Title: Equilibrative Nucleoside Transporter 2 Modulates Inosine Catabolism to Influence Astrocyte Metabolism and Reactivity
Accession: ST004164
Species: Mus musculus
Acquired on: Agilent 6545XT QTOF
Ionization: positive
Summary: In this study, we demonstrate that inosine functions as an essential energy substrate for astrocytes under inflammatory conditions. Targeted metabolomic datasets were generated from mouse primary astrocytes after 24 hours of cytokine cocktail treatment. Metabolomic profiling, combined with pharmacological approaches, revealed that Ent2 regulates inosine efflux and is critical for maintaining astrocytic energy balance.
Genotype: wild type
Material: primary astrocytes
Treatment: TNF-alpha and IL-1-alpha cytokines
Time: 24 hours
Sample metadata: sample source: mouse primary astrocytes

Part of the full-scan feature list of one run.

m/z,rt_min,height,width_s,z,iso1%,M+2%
90.111,6.59,3.2e2,6,-,-,-
240.170,6.60,4.3e2,2,-,-,-
251.982,6.61,4.3e2,60,-,-,-
429.240,6.63,3.2e2,9,-,-,-
129.102,6.65,6.5e2,9,-,-,-
463.317,6.65,4.0e2,5,-,-,-
90.110,6.65,3.5e2,6,-,-,-
434.762,6.65,3.5e2,4,-,-,-
218.859,6.65,3.2e2,15,-,-,-
147.113,6.66,7.6e2,7,-,-,-
164.929,6.66,5.1e2,10,-,-,-
152.070,6.66,4.5e2,68,-,-,-
101.060,6.66,4.0e2,25,-,-,-
165.054,6.66,3.4e2,6,-,-,-
195.122,6.67,3.2e2,9,-,-,-
147.169,6.68,3.6e2,14,-,-,-
107.086,6.68,3.4e2,12,-,-,-
95.060,6.68,3.0e2,6,-,-,-
200.094,6.70,9.3e2,7,-,-,-
434.261,6.70,6.5e2,7,-,-,-
119.087,6.70,3.2e2,7,-,-,-
56.049,6.71,3.1e2,4,-,-,-
202.886,6.71,2.5e2,5,-,-,-
99.099,6.73,4.9e2,57,-,-,-
139.095,6.74,3.8e2,7,-,-,-
198.197,6.76,1.0e3,133,-,-,-
55.054,6.76,6.5e2,17,-,-,-
157.169,6.79,2.8e2,4,-,-,-
291.184,6.80,6.6e2,17,-,-,-
109.065,6.80,3.7e2,4,-,-,-
143.117,6.80,3.6e2,20,-,-,-
250.987,6.80,3.5e2,12,-,-,-
94.065,6.80,2.3e2,4,-,-,-
244.148,6.82,5.6e2,24,-,-,-
100.076,6.83,1.1e3,8,-,-,-
113.114,6.83,3.7e2,4,-,-,-
121.040,6.83,3.2e2,9,-,-,-
262.177,6.84,1.3e3,22,-,-,-
263.171,6.84,5.3e2,18,-,-,-
137.097,6.84,3.9e2,5,-,-,-
230.132,6.84,3.3e2,8,-,-,-
427.377,6.84,3.1e2,10,-,-,-
117.103,6.85,8.4e2,7,-,-,-
164.929,6.85,3.1e2,5,-,-,-
142.032,6.85,6.2e2,16,-,-,-
124.076,6.87,5.8e2,17,-,-,-
310.187,6.87,4.2e2,6,-,-,-
325.160,6.88,4.9e2,8,-,-,-
139.094,6.88,2.5e2,6,-,-,-
79.054,6.89,5.2e2,47,-,-,-
170.117,6.89,2.7e2,6,-,-,-
195.122,6.90,3.3e2,21,-,-,-
109.064,6.91,4.8e2,5,-,-,-
142.122,6.91,3.1e2,7,-,-,-
138.066,6.92,7.1e2,30,-,-,-
160.901,6.93,1.2e3,81,-,-,-
95.060,6.93,3.0e2,10,-,-,-
231.189,6.94,7.5e2,10,-,-,-
143.090,6.94,4.0e2,6,-,-,-
172.181,6.94,3.8e2,28,-,-,-
111.044,6.94,2.9e2,3,-,-,-
114.092,6.95,2.7e2,5,-,-,-
205.035,6.95,2.7e2,5,-,-,-
111.080,6.95,6.0e2,51,-,-,-
176.875,6.95,4.8e2,55,-,-,-
375.098,6.95,3.8e2,28,-,-,-
187.144,6.96,5.8e2,7,-,-,-
147.169,6.96,4.3e2,19,-,-,-
107.086,6.96,3.8e2,5,-,-,-
164.929,6.96,3.6e2,15,-,-,-
463.316,6.98,3.0e2,8,-,-,-
121.040,6.98,2.9e2,2,-,-,-
429.240,7.00,3.1e2,6,-,-,-
159.168,7.00,1.0e3,136,-,-,-
125.071,7.01,4.4e2,27,-,-,-
108.080,7.02,4.0e2,28,-,-,-
437.302,7.02,3.2e2,9,-,-,-
143.154,7.04,6.7e2,104,-,-,-
130.142,7.05,5.7e2,65,-,-,-
142.122,7.05,2.7e2,4,-,-,-
103.086,7.06,5.8e2,184,-,-,-
195.138,7.06,2.8e2,3,-,-,-
427.377,7.06,2.3e2,3,-,-,-
725.004,7.07,4.8e2,4,3,91,-
137.097,7.07,3.0e2,8,-,-,-
203.223,7.09,1.0e3,67,-,-,-
239.114,7.10,4.1e2,5,-,-,-
170.118,7.10,3.3e2,5,-,-,-
132.077,7.11,3.4e2,13,-,-,-
158.118,7.12,3.6e2,7,-,-,-
391.284,7.12,2.3e2,4,-,-,-
250.987,7.13,4.3e2,47,-,-,-
119.087,7.13,3.8e2,63,-,-,-
154.086,7.13,3.1e2,4,-,-,-
105.954,7.14,4.2e2,18,-,-,-
123.055,7.14,3.0e2,2,-,-,-
281.048,7.14,2.9e2,10,-,-,-
413.265,7.15,2.5e2,3,-,-,-
112.076,7.16,3.6e2,20,-,-,-
139.094,7.16,2.8e2,10,-,-,-
195.138,7.17,2.6e2,5,-,-,-
299.190,7.18,5.0e2,8,-,-,-
101.060,7.18,4.2e2,25,-,-,-
125.071,7.18,3.6e2,13,-,-,-
157.169,7.18,2.7e2,4,-,-,-
107.086,7.19,3.1e2,4,-,-,-
85.065,7.19,3.0e2,2,-,-,-
429.240,7.20,3.0e2,7,-,-,-
320.874,7.20,2.7e2,8,-,-,-
726.364,7.22,5.6e2,3,-,-,-
847.424,7.22,4.4e2,3,-,-,-
132.076,7.22,3.0e2,5,-,-,-
726.651,7.23,5.8e2,4,-,-,-
847.258,7.23,4.2e2,4,-,-,-
172.181,7.23,3.9e2,27,-,-,-
142.123,7.23,2.7e2,3,-,-,-
726.222,7.24,6.0e2,3,-,-,-
726.794,7.24,3.1e2,3,-,-,-
726.509,7.24,8.4e2,4,-,-,-
124.076,7.24,4.5e2,12,-,-,-
205.035,7.24,3.7e2,7,-,-,-
105.954,7.24,3.2e2,6,-,-,-
1016.507,7.24,2.8e2,2,-,-,-
427.377,7.25,3.3e2,21,-,-,-
180.998,7.25,3.1e2,17,-,-,-
437.097,7.27,5.7e2,50,-,-,-
107.086,7.27,2.9e2,7,-,-,-
124.086,7.27,2.8e2,7,-,-,-
128.126,7.28,5.0e2,137,-,-,-
176.875,7.28,3.3e2,8,-,-,-
200.095,7.29,8.7e2,11,-,-,-
195.138,7.30,3.2e2,6,-,-,-
251.982,7.31,3.0e2,6,-,-,-
99.099,7.32,4.2e2,38,-,-,-
85.066,7.32,2.5e2,5,-,-,-
123.055,7.33,3.6e2,9,-,-,-
337.141,7.33,2.8e2,8,-,-,-
125.096,7.34,3.0e2,5,-,-,-
109.065,7.34,4.5e2,18,-,-,-
299.207,7.34,3.7e2,6,-,-,-
164.929,7.35,3.4e2,18,-,-,-
210.196,7.36,4.6e2,63,-,-,-
425.362,7.36,3.2e2,9,-,-,-
165.054,7.36,2.7e2,4,-,-,-
142.122,7.37,3.0e2,5,-,-,-
121.040,7.38,3.3e2,14,-,-,-
183.103,7.39,3.2e2,4,-,-,-
237.194,7.39,2.3e2,3,-,-,-
83.085,7.39,2.3e2,3,-,-,-
201.102,7.39,1.2e3,83,-,-,-
429.239,7.41,2.7e2,5,-,-,-
108.080,7.42,3.8e2,3,-,-,-
144.102,7.43,3.1e2,8,-,-,-
304.898,7.43,3.0e2,11,-,-,-
121.064,7.43,2.8e2,2,-,-,-
124.086,7.43,2.7e2,2,-,-,-
132.077,7.44,3.2e2,14,-,-,-
618.074,7.44,1.0e3,5,-,-,-
823.428,7.44,6.9e2,4,3,176,-
706.513,7.44,4.7e2,3,-,-,-
413.265,7.44,2.6e2,5,-,-,-
706.226,7.45,1.3e3,5,-,-,-
706.083,7.45,1.3e3,4,-,-,-
823.594,7.45,1.0e3,3,-,-,-
988.311,7.45,7.3e2,4,-,-,-
988.110,7.45,7.0e2,4,-,-,-
988.714,7.45,3.1e2,3,-,-,-
617.948,7.46,1.2e3,4,-,-,-
705.939,7.46,8.0e2,4,-,-,-
823.928,7.46,7.6e2,4,-,-,-
618.200,7.46,6.9e2,6,-,-,-
988.511,7.46,5.4e2,4,-,-,-
705.797,7.46,3.5e2,2,-,-,-
617.823,7.47,8.8e2,4,2,70,-
706.369,7.47,8.1e2,5,-,-,-
987.912,7.47,5.4e2,3,-,-,-
251.982,7.49,3.5e2,8,-,-,-
129.102,7.50,3.4e2,19,-,-,-
123.117,7.50,2.7e2,5,-,-,-
107.086,7.52,3.7e2,13,-,-,-
427.378,7.54,3.0e2,8,-,-,-
447.344,7.54,2.4e2,3,-,-,-
122.096,7.55,5.5e2,138,-,-,-
109.064,7.55,4.3e2,11,-,-,-
124.076,7.55,4.1e2,14,-,-,-
425.362,7.55,3.5e2,8,-,-,-
94.065,7.55,3.3e2,9,-,-,-
123.055,7.57,3.2e2,5,-,-,-
180.904,7.57,2.9e2,4,-,-,-
84.045,7.58,5.1e2,32,-,-,-
112.076,7.58,3.8e2,9,-,-,-
147.169,7.58,3.6e2,22,-,-,-
139.095,7.58,2.8e2,2,-,-,-
482.270,7.59,1.3e3,10,1,24,-
375.098,7.60,3.7e2,37,-,-,-
195.122,7.60,3.1e2,4,-,-,-
623.942,7.61,1.2e3,3,2,75,-
724.504,7.61,6.5e2,4,-,-,-
724.361,7.61,4.7e2,3,-,-,-
85.065,7.61,3.2e2,9,-,-,-
172.181,7.61,3.2e2,9,-,-,-
624.319,7.62,1.3e3,4,-,-,-
735.929,7.62,1.1e3,3,-,-,-
621.946,7.62,9.7e2,3,-,-,-
713.648,7.62,9.0e2,4,-,-,-
1029.896,7.62,8.5e2,3,-,-,-
721.361,7.62,8.3e2,4,-,-,-
841.085,7.62,8.3e2,3,3,102,-
831.416,7.62,8.0e2,3,1,82,-
712.789,7.62,7.8e2,4,1,64,-
858.246,7.62,7.8e2,3,3,138,-
736.071,7.62,7.6e2,3,-,-,-
1001.696,7.62,7.3e2,3,1,76,-
736.214,7.62,6.4e2,2,-,-,-
834.415,7.62,5.9e2,3,2,62,-
1014.298,7.62,5.9e2,3,-,-,-
724.646,7.62,5.8e2,3,-,-,-
1005.897,7.62,5.6e2,3,-,-,-
715.646,7.62,5.2e2,3,-,-,-
1014.096,7.62,5.2e2,3,-,-,-
1013.696,7.62,5.2e2,3,-,-,-
1009.096,7.62,4.6e2,2,-,-,-
844.916,7.62,4.5e2,3,2,114,-
1241.125,7.62,4.3e2,3,-,-,-
844.749,7.62,4.2e2,3,3,122,-
1008.897,7.62,4.0e2,2,-,-,-
235.060,7.62,3.6e2,7,-,-,-
718.645,7.62,3.5e2,2,-,-,-
1001.296,7.63,1.4e3,3,1,77,-
721.217,7.63,1.3e3,3,-,-,-
713.505,7.63,1.2e3,4,-,-,-
1241.374,7.63,1.2e3,3,2,129,-
721.074,7.63,1.2e3,3,-,-,-
1001.095,7.63,1.2e3,3,1,76,-
1242.128,7.63,1.2e3,3,-,-,-
1001.497,7.63,1.1e3,3,1,75,-
1000.895,7.63,9.3e2,3,1,91,52
715.929,7.63,8.3e2,3,-,-,-
840.917,7.63,7.9e2,3,3,118,-
716.215,7.63,7.8e2,4,-,-,-
715.499,7.63,7.5e2,3,-,-,-
1030.096,7.63,7.5e2,3,-,-,-
715.358,7.63,7.3e2,3,-,-,-
1005.695,7.63,7.1e2,3,-,-,-
735.785,7.63,7.1e2,3,-,-,-
715.214,7.63,6.8e2,3,-,-,-
724.790,7.63,6.7e2,3,-,-,-
835.417,7.63,6.5e2,2,-,-,-
1005.495,7.63,6.5e2,3,-,-,-
1030.295,7.63,6.4e2,3,-,-,-
724.932,7.63,5.8e2,4,-,-,-
623.816,7.63,5.7e2,3,-,-,-
845.585,7.63,5.7e2,3,-,-,-
736.357,7.63,5.5e2,2,-,-,-
834.246,7.63,5.2e2,2,3,146,-
1029.694,7.63,5.0e2,3,-,-,-
858.082,7.63,4.8e2,2,3,226,-
1013.497,7.63,4.8e2,2,1,81,-
724.217,7.63,4.8e2,3,-,-,-
1030.495,7.63,4.8e2,2,-,-,-
1034.894,7.63,4.6e2,2,-,-,-
730.792,7.63,4.6e2,2,-,-,-
1005.294,7.63,4.6e2,3,-,-,-
715.789,7.63,4.5e2,2,-,-,-
862.748,7.63,4.3e2,2,-,-,-
624.568,7.63,4.3e2,4,-,-,-
1013.898,7.63,4.0e2,2,-,-,-
1035.096,7.63,4.0e2,2,-,-,-
1000.693,7.63,3.8e2,2,-,-,-
1006.094,7.63,3.3e2,2,-,-,-
727.081,7.63,3.3e2,2,-,-,-
838.414,7.63,3.0e2,2,-,-,-
720.931,7.64,8.2e2,3,-,-,-
721.503,7.64,6.6e2,3,-,-,-
626.939,7.64,5.9e2,4,-,-,-
716.360,7.64,5.8e2,3,-,-,-
1013.295,7.64,5.7e2,2,-,-,-
716.073,7.64,4.6e2,4,-,-,-
720.787,7.64,4.3e2,2,-,-,-
725.073,7.64,4.3e2,2,-,-,-
779.792,7.65,3.0e2,3,-,-,-
869.755,7.65,2.8e2,4,-,-,-
111.044,7.67,3.3e2,7,-,-,-
147.169,7.67,2.9e2,15,-,-,-
195.138,7.69,3.1e2,11,-,-,-
251.982,7.69,3.0e2,3,-,-,-
124.076,7.70,4.6e2,3,-,-,-
170.118,7.70,2.7e2,4,-,-,-
182.081,7.71,3.4e2,11,-,-,-
132.076,7.72,3.2e2,2,-,-,-
712.506,7.74,1.4e3,4,-,-,-
831.091,7.74,6.2e2,4,-,-,-
996.702,7.74,5.0e2,3,-,-,-
996.903,7.74,4.8e2,3,-,-,-
101.060,7.74,4.1e2,17,-,-,-
996.503,7.74,3.3e2,2,-,-,-
108.044,7.74,2.4e2,5,-,-,-
830.756,7.74,9.7e2,3,2,56,-
712.650,7.74,9.2e2,4,-,-,-
623.318,7.74,7.7e2,3,-,-,-
830.588,7.74,6.3e2,3,3,148,-
623.569,7.74,6.0e2,3,-,-,-
997.103,7.74,3.9e2,2,-,-,-
413.265,7.74,2.6e2,7,-,-,-
125.095,7.74,2.5e2,7,-,-,-
623.193,7.75,6.9e2,3,-,-,-
623.445,7.75,5.6e2,4,-,-,-
711.932,7.75,5.5e2,3,-,-,-
156.961,7.76,3.8e2,5,-,-,-
425.362,7.77,3.1e2,4,-,-,-
206.653,7.78,5.3e2,14,-,-,-
84.045,7.78,4.2e2,20,-,-,-
152.070,7.79,3.6e2,8,-,-,-
100.076,7.79,3.3e2,8,-,-,-
153.091,7.80,4.4e2,124,-,-,-
108.044,7.84,2.3e2,4,-,-,-
116.071,7.86,4.4e2,54,-,-,-
714.647,7.87,6.5e2,8,-,-,-
136.062,7.87,4.7e2,67,-,-,-
129.102,7.87,3.9e2,27,-,-,-
195.138,7.87,2.7e2,3,-,-,-
152.070,7.88,3.8e2,12,-,-,-
251.982,7.88,3.3e2,10,-,-,-
182.081,7.88,2.9e2,6,-,-,-
427.377,7.89,2.8e2,5,-,-,-
200.094,7.90,7.1e2,35,-,-,-
115.076,7.90,2.4e2,3,-,-,-
155.070,7.92,4.6e2,96,-,-,-
156.139,7.92,4.2e2,9,-,-,-
119.087,7.94,3.2e2,3,-,-,-
955.407,7.94,2.9e2,5,-,-,-
112.076,7.94,4.8e2,31,-,-,-
128.070,7.94,3.3e2,15,-,-,-
165.054,7.95,3.4e2,6,-,-,-
95.060,7.95,3.1e2,3,-,-,-
105.954,7.95,2.6e2,4,-,-,-
111.080,7.96,5.4e2,31,-,-,-
714.895,7.97,5.4e2,7,-,-,-
156.147,7.97,2.5e2,4,-,-,-
715.061,7.99,3.7e2,2,-,-,-
142.122,7.99,3.1e2,6,-,-,-
183.102,7.99,2.9e2,4,-,-,-
425.362,7.99,3.5e2,15,-,-,-
235.060,7.99,2.9e2,7,-,-,-
779.884,8.01,1.2e3,22,-,-,-
714.978,8.01,7.5e2,21,-,-,-
413.265,8.01,3.1e2,13,-,-,-
953.190,8.02,4.2e2,5,-,-,-
781.338,8.02,3.1e2,5,-,-,-
954.741,8.03,5.2e2,13,3,155,-
123.117,8.03,3.3e2,7,-,-,-
109.065,8.04,5.6e2,3,-,-,-
1074.206,8.04,3.4e2,8,-,-,-
375.098,8.04,2.6e2,7,-,-,-
953.078,8.04,7.0e2,17,-,-,-
182.081,8.04,3.9e2,5,-,-,-
716.559,8.04,3.0e2,2,-,-,-
857.670,8.05,8.1e2,17,-,-,-
107.086,8.05,3.4e2,3,-,-,-
714.811,8.06,1.2e3,15,-,-,-
781.518,8.06,6.7e2,11,-,-,-
659.827,8.06,5.2e2,7,-,-,-
137.097,8.06,3.3e2,7,-,-,-
859.568,8.07,3.2e2,4,-,-,-
952.856,8.08,1.4e3,24,-,-,-
953.306,8.08,3.8e2,4,-,-,-
859.669,8.08,3.3e2,16,-,-,-
952.187,8.09,5.2e2,24,-,-,-
1071.961,8.09,4.3e2,18,-,-,-
115.076,8.09,3.8e2,7,-,-,-
108.044,8.09,2.7e2,3,-,-,-
779.338,8.10,1.3e3,18,-,-,-
714.561,8.10,1.2e3,15,2,49,-
714.477,8.10,8.7e2,8,-,-,-
1071.460,8.10,6.9e2,26,-,-,-
130.142,8.10,4.0e2,6,-,-,-
95.060,8.10,3.7e2,3,-,-,-
427.377,8.10,2.6e2,16,-,-,-
952.299,8.11,1.2e3,21,-,-,-
857.471,8.11,9.3e2,24,-,-,-
955.186,8.11,8.2e2,4,-,-,-
1071.586,8.11,7.4e2,18,-,-,-
1071.210,8.11,4.4e2,8,-,-,-
714.392,8.11,4.0e2,5,-,-,-
320.874,8.11,3.2e2,7,-,-,-
857.371,8.12,9.4e2,18,-,-,-
857.270,8.12,8.0e2,19,-,-,-
781.700,8.12,6.9e2,12,-,-,-
781.427,8.12,5.3e2,15,-,-,-
780.067,8.12,4.4e2,16,-,-,-
155.070,8.12,4.4e2,12,-,-,-
101.060,8.12,3.3e2,18,-,-,-
857.572,8.13,9.5e2,19,-,-,-
108.080,8.13,4.0e2,50,-,-,-
659.749,8.13,3.3e2,3,-,-,-
152.070,8.13,3.2e2,8,-,-,-
954.853,8.14,7.2e2,22,-,-,-
779.245,8.14,7.8e2,11,-,-,-
857.772,8.14,5.1e2,23,-,-,-
714.728,8.15,1.3e3,19,-,-,-
